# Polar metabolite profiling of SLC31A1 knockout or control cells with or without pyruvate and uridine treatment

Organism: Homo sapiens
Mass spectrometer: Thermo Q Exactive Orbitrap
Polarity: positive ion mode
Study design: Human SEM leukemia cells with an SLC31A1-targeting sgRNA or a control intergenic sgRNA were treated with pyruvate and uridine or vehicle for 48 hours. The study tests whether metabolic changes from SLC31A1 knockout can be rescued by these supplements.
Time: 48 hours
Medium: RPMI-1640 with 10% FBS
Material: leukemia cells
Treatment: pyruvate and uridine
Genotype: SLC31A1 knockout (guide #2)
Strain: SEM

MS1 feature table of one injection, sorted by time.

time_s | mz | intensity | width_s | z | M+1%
282 | 222.097 | 2.7e5 | 6 | - | -
282 | 477.949 | 2.2e5 | 6 | - | -
282 | 810.002 | 1.4e5 | 41 | - | -
282 | 187.108 | 9.8e4 | 28 | - | -
282 | 301.102 | 7.2e4 | 58 | - | -
282 | 103.500 | 7.2e4 | 80 | - | -
282 | 238.082 | 5.8e4 | 30 | - | -
282 | 312.115 | 4.3e4 | 10 | - | -
282 | 103.039 | 4.2e4 | 27 | - | -
282 | 414.978 | 4.0e4 | 10 | - | -
282 | 178.118 | 3.9e4 | 28 | - | -
282 | 166.093 | 3.5e4 | 10 | - | -
282 | 251.046 | 3.4e4 | 31 | - | -
282 | 90.547 | 3.3e4 | 18 | - | -
282 | 166.078 | 3.1e4 | 16 | - | -
283 | 258.061 | 2.7e4 | 16 | - | -
285 | 111.081 | 1.0e5 | 25 | - | -
285 | 154.097 | 3.5e4 | 27 | - | -
285 | 315.174 | 3.3e4 | 70 | - | -
285 | 157.170 | 3.2e4 | 22 | - | -
286 | 118.065 | 1.0e5 | 28 | - | -
286 | 273.119 | 3.6e4 | 28 | - | -
286 | 91.054 | 3.2e4 | 55 | - | -
288 | 128.101 | 3.2e5 | 25 | - | -
288 | 168.065 | 2.1e5 | 43 | 1 | 10
288 | 158.090 | 6.0e4 | 21 | - | -
288 | 140.079 | 5.3e4 | 18 | - | -
288 | 103.054 | 4.4e4 | 19 | - | -
288 | 199.116 | 4.3e4 | 30 | - | -
288 | 940.000 | 3.8e4 | 40 | - | -
288 | 173.038 | 3.4e4 | 16 | - | -
288 | 174.107 | 3.3e4 | 18 | - | -
288 | 164.067 | 3.1e4 | 33 | - | -
289 | 217.140 | 1.0e5 | 22 | - | -
289 | 184.097 | 6.3e4 | 86 | - | -
289 | 313.142 | 4.8e4 | 207 | - | -
289 | 222.122 | 3.7e4 | 56 | - | -
289 | 131.049 | 3.4e4 | 34 | - | -
289 | 159.157 | 3.0e4 | 18 | - | -
289 | 212.149 | 3.0e4 | 52 | - | -
291 | 414.042 | 9.1e4 | 28 | - | -
291 | 418.007 | 8.0e4 | 43 | - | -
291 | 413.959 | 7.6e4 | 49 | - | -
291 | 152.107 | 5.9e4 | 30 | - | -
291 | 207.113 | 5.0e4 | 28 | - | -
291 | 176.121 | 4.9e4 | 25 | - | -
291 | 176.107 | 4.4e4 | 19 | - | -
291 | 350.985 | 4.1e4 | 31 | - | -
291 | 319.019 | 4.1e4 | 74 | - | -
291 | 482.403 | 3.8e4 | 10 | - | -
292 | 413.993 | 4.2e5 | 41 | - | -
292 | 414.033 | 2.2e5 | 31 | - | -
292 | 414.226 | 8.6e4 | 31 | - | -
292 | 190.086 | 4.1e4 | 30 | - | -
292 | 169.133 | 3.5e4 | 53 | - | -
293 | 159.113 | 3.7e4 | 36 | - | -
293 | 144.175 | 2.8e4 | 22 | - | -
298 | 90.547 | 2.9e4 | 18 | - | -
299 | 396.978 | 7.0e4 | 47 | - | -
299 | 229.043 | 3.6e4 | 12 | - | -
301 | 90.108 | 2.1e5 | 53 | - | -
301 | 202.107 | 1.3e5 | 104 | - | -
301 | 379.970 | 9.9e4 | 70 | - | -
301 | 814.969 | 7.7e4 | 40 | - | -
301 | 417.996 | 6.6e4 | 39 | - | -
301 | 90.218 | 6.2e4 | 55 | - | -
301 | 395.993 | 2.9e4 | 27 | - | -
301 | 143.154 | 2.8e4 | 9 | - | -
302 | 198.087 | 1.2e5 | 28 | - | -
302 | 413.782 | 8.0e4 | 28 | - | -
304 | 245.095 | 5.0e4 | 36 | - | -
305 | 157.061 | 1.2e5 | 89 | - | -
305 | 286.055 | 5.2e4 | 31 | - | -
307 | 275.076 | 2.0e5 | 30 | - | -
307 | 179.081 | 7.9e4 | 46 | - | -
307 | 166.050 | 5.6e4 | 52 | - | -
307 | 209.059 | 5.4e4 | 39 | - | -
307 | 300.201 | 3.5e4 | 16 | - | -
307 | 119.060 | 2.8e4 | 25 | - | -
308 | 403.003 | 6.6e4 | 27 | - | -
308 | 134.081 | 4.3e4 | 59 | - | -
308 | 398.975 | 4.2e4 | 24 | - | -
310 | 337.030 | 1.6e5 | 89 | - | -
310 | 234.149 | 2.9e4 | 19 | - | -
311 | 144.102 | 8.8e4 | 37 | - | -
311 | 367.004 | 3.2e4 | 15 | - | -
311 | 288.071 | 2.9e4 | 50 | - | -
313 | 124.087 | 2.1e5 | 36 | - | -
313 | 230.027 | 3.3e4 | 28 | - | -
314 | 140.107 | 5.2e4 | 50 | - | -
314 | 312.115 | 2.8e4 | 15 | - | -
317 | 697.014 | 1.1e5 | 30 | - | -
317 | 528.074 | 6.7e4 | 25 | - | -
317 | 169.973 | 6.5e4 | 68 | - | -
317 | 139.075 | 3.1e4 | 12 | - | -
317 | 159.113 | 3.0e4 | 9 | - | -
319 | 304.065 | 6.8e4 | 52 | - | -
319 | 355.064 | 3.7e4 | 13 | - | -
319 | 278.113 | 3.5e4 | 55 | - | -
319 | 482.404 | 3.5e4 | 18 | - | -
